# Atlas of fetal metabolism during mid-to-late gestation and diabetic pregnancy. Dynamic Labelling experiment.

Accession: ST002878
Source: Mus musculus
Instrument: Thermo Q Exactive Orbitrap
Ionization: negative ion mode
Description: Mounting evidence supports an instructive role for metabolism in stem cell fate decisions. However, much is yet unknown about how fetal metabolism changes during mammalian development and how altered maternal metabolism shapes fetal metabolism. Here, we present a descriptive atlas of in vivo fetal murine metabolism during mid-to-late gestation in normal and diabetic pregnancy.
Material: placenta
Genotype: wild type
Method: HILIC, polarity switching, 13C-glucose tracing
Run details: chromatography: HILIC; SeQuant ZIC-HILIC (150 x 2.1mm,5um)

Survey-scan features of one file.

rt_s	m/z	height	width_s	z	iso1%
581	230.9957	1.4e5	29	-	-
581	388.9645	1.3e5	29	-	-
581	480.9705	1.1e5	16	-	-
581	239.0025	9.8e4	33	-	-
581	308.9773	8.9e4	20	-	-
581	424.9756	7.3e4	16	-	-
581	316.9799	6.8e4	33	-	-
581	211.0001	6.2e4	20	-	-
581	501.0398	5.8e4	10	-	-
581	787.9980	4.2e4	13	-	-
581	466.9412	4.1e4	33	-	-
581	607.1035	3.9e4	13	-	-
581	387.9681	3.8e4	29	-	-
581	522.9515	3.4e4	16	-	-
581	318.9996	3.3e4	13	-	-
581	313.0339	3.2e4	50	-	-
581	766.0157	2.7e4	26	-	-
581	398.9542	2.7e4	17	-	-
581	330.0222	2.5e4	40	-	-
581	309.9915	2.5e4	42	-	-
581	767.2441	2.3e4	30	-	-
581	137.9391	2.1e4	80	-	-
581	236.0223	2.0e4	16	-	-
584	132.0288	2.1e5	17	-	-
584	536.0668	1.7e5	20	1	18
584	416.9645	1.2e5	17	-	-
584	175.0347	1.0e5	17	-	-
584	271.9991	7.9e4	20	-	-
584	387.1066	7.7e4	20	-	-
584	393.0066	7.7e4	20	-	-
584	384.0313	7.6e4	17	-	-
584	364.0808	7.5e4	20	-	-
584	467.0429	7.0e4	17	-	-
584	402.0792	6.9e4	17	-	-
584	622.0781	4.8e4	13	-	-
584	431.0962	4.5e4	17	-	-
584	175.0236	4.4e4	37	-	-
584	482.0078	3.9e4	13	-	-
584	450.1284	2.6e4	17	-	-
584	380.9437	1.9e4	14	-	-
584	868.2916	1.7e4	13	-	-
584	291.1991	1.4e4	47	-	-
588	234.9127	2.2e5	27	-	-
588	262.0317	2.2e5	20	1	16
588	336.9988	2.1e5	17	-	-
588	519.0502	2.1e5	17	1	17
588	246.0611	2.0e5	17	-	-
588	378.9800	1.9e5	20	1	9
588	272.8825	1.9e5	24	-	-
588	282.0281	1.6e5	27	-	-
588	199.0001	1.4e5	20	-	-
588	252.9234	1.3e5	31	-	-
588	195.9047	1.1e5	24	-	-
588	312.8902	8.6e4	27	-	-
588	414.9757	7.7e4	17	-	-
588	447.0610	7.5e4	17	-	-
588	228.0503	5.1e4	17	-	-
588	338.8860	4.4e4	47	-	-
588	358.9463	3.8e4	14	-	-
588	134.8933	3.8e4	17	-	-
588	274.8715	3.8e4	17	-	-
588	470.1086	3.6e4	17	-	-
588	220.8987	3.6e4	37	-	-
588	350.8594	3.4e4	28	-	-
588	294.8795	3.4e4	24	-	-
588	117.9272	3.4e4	47	-	-
588	273.8824	3.2e4	38	-	-
588	525.0702	3.0e4	14	-	-
588	498.9390	3.0e4	17	-	-
588	476.9570	2.9e4	14	-	-
588	330.9008	2.9e4	24	-	-
588	600.1266	2.6e4	14	-	-
588	277.1835	2.6e4	43	-	-
588	304.0598	1.9e4	26	-	-
588	94.9761	1.5e4	38	-	-
591	317.0980	1.7e5	17	-	-
591	445.0138	1.5e5	21	-	-
591	340.9390	1.4e5	21	-	-
591	139.0056	1.3e5	37	-	-
591	244.9515	1.1e5	21	-	-
591	158.0808	9.7e4	17	-	-
591	281.0035	6.8e4	38	-	-
591	138.9787	6.5e4	17	-	-
591	541.0323	6.0e4	14	-	-
591	300.9779	5.3e4	17	-	-
591	160.9607	5.2e4	21	-	-
591	263.0408	4.7e4	34	-	-
591	238.9094	4.3e4	37	-	-
591	212.9535	4.1e4	14	-	-
591	259.0359	3.5e4	14	-	-
591	260.8915	3.5e4	34	-	-
591	284.9099	3.2e4	17	-	-
591	265.9723	3.1e4	17	-	-
591	192.9102	2.8e4	21	-	-
591	332.1089	2.5e4	17	-	-
591	259.0331	2.5e4	14	-	-
591	362.9951	2.4e4	14	-	-
591	440.9720	2.2e4	14	-	-
591	314.9646	2.2e4	17	-	-
591	196.9018	2.2e4	28	-	-
591	217.9880	2.1e4	34	-	-
591	235.9122	2.1e4	21	-	-
591	220.9823	2.0e4	14	-	-
591	260.1240	1.8e4	21	-	-
591	389.1304	1.2e4	14	-	-
594	209.0292	1.8e5	37	-	-
594	168.9799	1.3e5	28	-	-
594	370.9774	9.2e4	17	-	-
594	316.0334	6.7e4	21	-	-
594	349.0530	6.3e4	27	-	-
594	118.9972	5.8e4	27	-	-
594	309.5055	4.4e4	17	-	-
594	620.0183	4.2e4	17	-	-
594	306.9073	4.1e4	17	-	-
594	365.9391	3.6e4	14	-	-
594	644.1530	3.6e4	17	-	-
594	200.9421	3.4e4	80	-	-
594	515.1103	2.8e4	17	-	-
594	418.9164	2.3e4	17	-	-
594	468.9577	2.3e4	24	-	-
594	282.9616	2.2e4	14	-	-
594	149.0078	2.0e4	34	-	-
594	178.9812	2.0e4	14	-	-
594	235.0448	1.9e4	17	-	-
594	215.0549	1.9e4	60	-	-
594	324.9176	1.8e4	21	-	-
594	298.8762	1.8e4	31	-	-
594	361.0175	1.6e4	21	-	-
594	300.9489	1.6e4	14	-	-
594	295.9655	1.4e4	17	-	-
598	288.9585	1.7e5	21	-	-
598	154.9460	1.6e5	38	-	-
598	366.9356	1.5e5	21	-	-
598	274.1401	1.1e5	17	-	-
598	201.1345	1.1e5	17	-	-
598	392.0758	7.3e4	21	-	-
598	489.0749	6.1e4	14	-	-
598	200.9852	5.1e4	17	-	-
598	229.9509	4.7e4	17	-	-
598	318.0933	4.6e4	24	-	-
598	297.0695	4.5e4	14	-	-
598	254.0332	4.4e4	24	-	-
598	287.9622	4.1e4	17	-	-
598	286.0124	4.0e4	50	-	-
598	304.9182	3.8e4	17	-	-
598	444.9129	3.7e4	14	-	-
598	925.2412	3.7e4	24	-	-
598	154.9738	3.1e4	14	-	-
598	764.0480	2.9e4	14	-	-
598	564.0617	1.9e4	14	-	-
598	300.9018	1.8e4	27	-	-
598	214.9382	1.6e4	24	-	-
598	155.9456	1.6e4	20	-	-
598	174.9532	1.4e4	20	-	-
598	311.1678	1.3e4	24	-	-
602	172.9566	2.2e5	38	-	-
602	206.9665	1.8e5	21	-	-
602	261.0721	6.6e4	17	-	-
602	103.0023	6.5e4	38	-	-
602	224.9148	5.8e4	38	-	-
602	304.9435	5.6e4	21	-	-
602	228.9486	5.4e4	21	-	-
602	326.9254	5.2e4	21	-	-
602	243.0614	4.4e4	17	-	-
602	260.9093	4.1e4	63	-	-
602	325.0633	2.9e4	14	-	-
602	849.2474	2.6e4	17	-	-
602	149.9852	2.5e4	21	-	-
602	337.0430	2.4e4	14	-	-
602	173.9562	2.2e4	31	-	-
602	543.1055	2.0e4	14	-	-
602	198.9355	1.9e4	27	-	-
602	331.0707	1.8e4	47	-	-
602	357.1057	1.7e4	17	-	-
602	167.9430	1.6e4	34	-	-
602	278.9197	1.5e4	31	-	-
602	240.8887	1.3e4	17	-	-
605	307.1502	7.0e4	28	-	-
605	288.0830	6.3e4	20	-	-
605	220.9351	4.4e4	38	-	-
605	188.9382	3.7e4	31	-	-
605	423.9916	3.2e4	17	-	-
605	304.0777	3.2e4	17	-	-
605	320.8943	2.8e4	27	-	-
605	150.0159	2.3e4	14	-	-
605	681.0707	2.2e4	14	-	-
605	258.0377	1.8e4	13	-	-
605	150.9693	1.6e4	13	-	-
605	335.9010	1.5e4	17	-	-
608	258.9202	9.1e4	41	-	-
608	200.9641	7.3e4	14	-	-
608	196.9277	5.1e4	40	-	-
608	136.9607	4.7e4	47	-	-
608	211.9955	4.5e4	17	-	-
608	158.9427	4.3e4	41	-	-
608	150.9611	4.3e4	14	-	-
608	298.9126	3.5e4	27	-	-
608	162.9590	3.5e4	20	-	-
608	485.1974	2.8e4	30	-	-
608	194.9392	2.7e4	34	-	-
608	204.9121	2.6e4	34	-	-
608	134.9718	2.5e4	27	-	-
608	360.8680	2.4e4	34	-	-
608	215.0461	2.0e4	34	-	-
608	236.9204	2.0e4	27	-	-
608	206.9489	1.9e4	17	-	-
608	256.8948	1.7e4	31	-	-
608	259.9200	1.6e4	24	-	-
608	161.9924	1.4e4	34	-	-
608	244.9049	1.3e4	13	-	-
608	178.9171	1.2e4	21	-	-
612	313.0032	2.1e5	31	1	6
612	287.9525	1.9e5	24	-	-
612	366.9256	1.8e5	24	1	17
612	198.9531	1.4e5	34	-	-
612	236.0224	1.3e5	17	-	-
612	110.9686	1.2e5	14	-	-
612	138.9861	1.2e5	24	-	-
612	338.0654	1.0e5	17	-	-
612	205.0342	1.0e5	20	-	-
612	390.9802	1.0e5	28	-	-
612	209.9749	9.5e4	24	-	-
612	290.9457	5.4e4	20	-	-
612	192.9605	5.4e4	20	-	-
612	336.8975	5.1e4	38	-	-
612	312.0068	4.6e4	31	-	-
612	228.9309	4.4e4	27	-	-
612	206.0457	4.4e4	41	-	-
612	140.9768	4.1e4	38	-	-
612	197.9567	3.7e4	30	-	-
612	929.2967	3.6e4	27	-	-
612	465.9808	3.4e4	14	-	-
612	216.9331	3.0e4	14	-	-
612	328.9242	2.9e4	41	-	-
612	139.0387	2.7e4	17	-	-
612	114.9830	2.4e4	20	-	-
612	444.9019	2.4e4	14	-	-
612	307.9943	2.4e4	31	-	-
612	347.9189	1.6e4	17	-	-
612	94.9824	1.4e4	14	-	-
612	358.8790	1.3e4	17	-	-
612	380.0142	1.2e4	13	-	-
615	298.0229	1.1e5	37	-	-
615	226.0381	8.4e4	37	-	-
615	289.9482	8.4e4	24	-	-
615	610.0545	6.0e4	13	-	-
615	348.9154	6.0e4	20	-	-
615	228.9201	5.0e4	20	-	-
615	365.9293	4.9e4	20	-	-
615	236.9106	3.0e4	14	-	-
615	137.9898	2.7e4	17	-	-
615	332.0296	2.7e4	17	-	-
615	199.9527	1.8e4	20	-	-
615	314.8870	1.7e4	24	-	-
619	270.9384	2.0e5	20	-	-
619	204.9978	1.5e5	34	-	-
619	158.9331	1.4e5	17	-	-
619	308.0471	1.4e5	20	-	-
619	336.8575	1.3e5	10	-	-
619	218.9042	1.2e5	17	-	-
619	216.9177	1.1e5	17	-	-
619	238.8904	9.5e4	13	-	-
619	260.8725	8.6e4	10	-	-
619	665.0663	7.2e4	20	-	-
619	270.9247	5.8e4	27	-	-
619	356.9887	5.6e4	17	-	-
619	989.3179	5.5e4	23	1	49
619	336.8675	5.5e4	23	-	-
619	134.9145	5.3e4	27	-	-
619	238.8998	5.3e4	17	-	-
619	224.9052	4.4e4	17	-	-
619	286.0029	4.1e4	10	-	-
619	269.9419	4.1e4	20	-	-
619	392.9224	3.1e4	10	-	-
619	120.9363	3.1e4	20	-	-
619	171.9092	2.2e4	14	-	-
619	174.9071	2.1e4	20	-	-
619	211.9706	2.0e4	17	-	-
619	826.2393	1.9e4	20	-	-
619	99.9244	1.8e4	34	-	-
619	744.0816	1.5e4	13	-	-
619	241.2163	1.4e4	332	-	-
622	196.9221	2.0e5	20	-	-
622	282.9522	1.7e5	17	-	-
622	353.0032	1.3e5	17	-	-
622	97.9580	1.3e5	20	-	-
622	218.9432	1.2e5	20	-	-
622	96.9553	1.1e5	20	-	-
622	169.9837	1.1e5	17	-	-
622	96.9618	9.0e4	17	-	-
622	293.5331	8.3e4	20	-	-
622	254.9030	7.4e4	20	-	-
622	232.8824	6.7e4	13	-	-
622	278.9103	5.3e4	20	-	-
622	356.8874	5.0e4	20	-	-
622	236.8921	5.0e4	20	-	-
622	374.8981	3.1e4	20	-	-
622	217.9469	2.7e4	20	-	-
622	96.9534	2.4e4	17	-	-
622	296.9209	2.3e4	20	-	-
625	194.9355	1.8e5	23	-	-
625	322.9286	1.8e5	13	-	-
625	351.0557	1.6e5	20	-	-
625	156.9349	1.2e5	13	-	-
625	356.3861	1.1e5	16	3	53
625	148.9631	1.1e5	13	-	-
625	463.9649	8.5e4	17	-	-
625	851.0422	6.7e4	16	-	-
625	116.9815	4.2e4	37	-	-
625	775.0583	3.9e4	20	-	-
625	546.0741	3.5e4	17	-	-
625	105.9345	2.6e4	33	-	-
625	179.0337	2.6e4	30	-	-
625	264.1597	1.7e4	39	-	-
628	829.0601	2.1e5	16	1	27
628	304.0599	1.5e5	16	-	-
628	78.7913	1.5e5	13	-	-
628	753.0751	1.5e5	20	1	32
628	807.0777	1.4e5	16	-	-
628	254.9105	1.2e5	16	-	-
628	649.0984	1.1e5	23	1	22
628	330.8910	1.1e5	16	-	-
628	253.9134	1.1e5	16	-	-
628	667.0627	1.1e5	16	1	47
628	338.0476	1.1e5	16	-	-
628	348.9015	7.3e4	20	-	-
628	175.9357	5.8e4	20	-	-
628	152.7868	5.4e4	16	-	-
628	747.0672	4.9e4	16	-	-
628	297.0817	4.3e4	20	-	-
628	78.7900	4.2e4	13	-	-
628	920.1979	3.9e4	13	-	-
628	156.9255	3.6e4	16	-	-
628	254.0775	3.0e4	13	-	-
628	793.0939	2.8e4	16	-	-
628	604.1042	2.7e4	13	-	-
628	288.9582	2.5e4	20	-	-
628	81.2336	2.5e4	13	-	-
628	312.8804	2.1e4	13	-	-
628	426.8784	2.0e4	20	-	-
628	281.1496	1.8e4	20	-	-
628	176.9403	1.8e4	23	-	-
628	272.9137	1.7e4	16	-	-
628	269.2115	1.3e4	83	-	-
628	185.1170	1.3e4	110	-	-
632	124.0059	8.2e4	19	-	-
632	602.9084	7.4e4	13	-	-
632	822.2301	5.8e4	19	-	-
632	296.0626	4.0e4	13	-	-
632	610.1109	3.6e4	13	-	-
632	476.0698	3.0e4	26	-	-
632	237.0985	3.0e4	13	-	-
632	769.0493	2.7e4	13	-	-
632	158.9235	2.6e4	20	-	-
632	715.1166	1.7e4	13	-	-
632	323.0276	1.5e4	43	-	-
632	111.0437	1.4e4	59	-	-
632	97.0281	1.2e4	33	-	-
632	155.0699	1.1e4	46	-	-
635	247.0563	1.6e5	13	-	-
635	275.0167	1.6e5	17	-	-
635	229.0455	1.2e5	13	-	-
635	542.9262	4.8e4	16	-	-
635	671.0802	3.8e4	19	-	-
635	113.0341	2.9e4	30	-	-
635	815.0773	2.5e4	16	-	-
635	166.0166	2.1e4	67	-	-
635	171.0761	1.9e4	23	-	-
635	132.0553	1.8e4	30	-	-
635	854.1266	1.6e4	33	-	-
635	215.0662	1.4e4	73	-	-
638	395.0865	1.4e5	20	-	-
638	526.9237	1.1e5	13	-	-
638	677.0884	9.6e4	17	1	26
638	128.0702	7.5e4	17	-	-
638	187.1442	5.6e4	13	-	-
638	254.9902	4.1e4	20	-	-
642	191.0088	2.0e5	23	-	-
642	463.9973	1.1e5	13	-	-
642	357.9966	7.3e4	16	-	-
642	773.1952	6.8e4	19	1	35
642	485.9803	3.2e4	13	-	-
642	362.0496	2.2e4	30	-	-
642	164.0703	1.4e4	23	-	-
645	217.0151	9.1e4	23	-	-
645	319.5653	5.1e4	16	-	-
645	111.0114	4.5e4	26	-	-
645	274.9752	4.4e4	13	-	-
645	625.1839	4.3e4	13	-	-
645	448.9910	3.6e4	13	-	-
645	354.9413	2.4e4	16	-	-
645	454.9181	2.4e4	13	-	-
645	148.9818	2.3e4	13	-	-
645	449.9501	1.9e4	23	-	-
645	211.0002	1.7e4	16	-	-
645	205.1587	1.7e4	109	-	-
648	405.0273	2.1e5	16	-	-
648	147.0285	1.9e5	26	1	9
648	371.9731	1.8e5	23	-	-
648	290.9668	1.1e5	16	-	-
